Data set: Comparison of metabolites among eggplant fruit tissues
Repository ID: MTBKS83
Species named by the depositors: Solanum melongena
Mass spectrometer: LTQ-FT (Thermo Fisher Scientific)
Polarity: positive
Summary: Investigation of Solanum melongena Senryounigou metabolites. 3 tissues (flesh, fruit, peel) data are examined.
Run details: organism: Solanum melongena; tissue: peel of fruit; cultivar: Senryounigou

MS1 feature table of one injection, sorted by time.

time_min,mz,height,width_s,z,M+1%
12.52,1103.623,4.9e2,27,-,-
12.57,235.186,4.7e2,53,-,-
12.57,405.207,3.9e2,18,-,-
12.62,551.854,1.7e3,53,-,-
12.62,376.019,8.4e2,18,-,-
12.62,405.197,6.0e2,76,-,-
12.67,1118.773,1.1e3,50,-,-
12.67,470.358,6.1e2,44,-,-
12.67,625.250,4.6e2,73,-,-
12.72,637.225,1.3e3,24,-,-
12.72,380.027,6.1e2,73,-,-
12.77,610.270,4.7e2,21,-,-
12.77,610.310,4.6e2,50,-,-
12.77,378.056,3.4e2,24,-,-
12.82,249.208,3.5e2,33,-,-
12.87,609.216,4.1e2,39,-,-
12.92,376.019,8.8e2,23,-,-
12.92,625.290,5.0e2,56,-,-
12.96,391.291,5.8e2,62,-,-
12.96,1102.825,5.7e2,92,-,-
12.96,1142.661,5.7e2,50,-,-
12.96,1119.640,4.9e2,34,-,-
12.96,405.203,4.8e2,81,-,-
13.01,605.235,1.8e3,29,-,-
13.01,378.016,9.5e2,26,-,-
13.01,1141.706,3.8e2,21,-,-
13.06,1120.732,1.6e3,153,-,-
13.11,489.271,3.4e3,15,-,-
13.11,391.285,2.6e3,461,1,25
13.11,540.593,5.7e2,44,-,-
13.11,607.264,5.5e2,17,-,-
13.16,1102.539,7.1e2,47,-,-
13.16,810.483,5.9e2,233,2,75
13.21,568.138,1.2e3,23,-,-
13.21,436.342,6.2e2,74,-,-
13.21,489.255,3.9e2,14,-,-
13.25,379.044,3.1e2,22,-,-
13.30,249.206,9.5e2,81,-,-
13.30,610.247,3.4e2,33,-,-
13.35,378.016,1.1e3,36,-,-
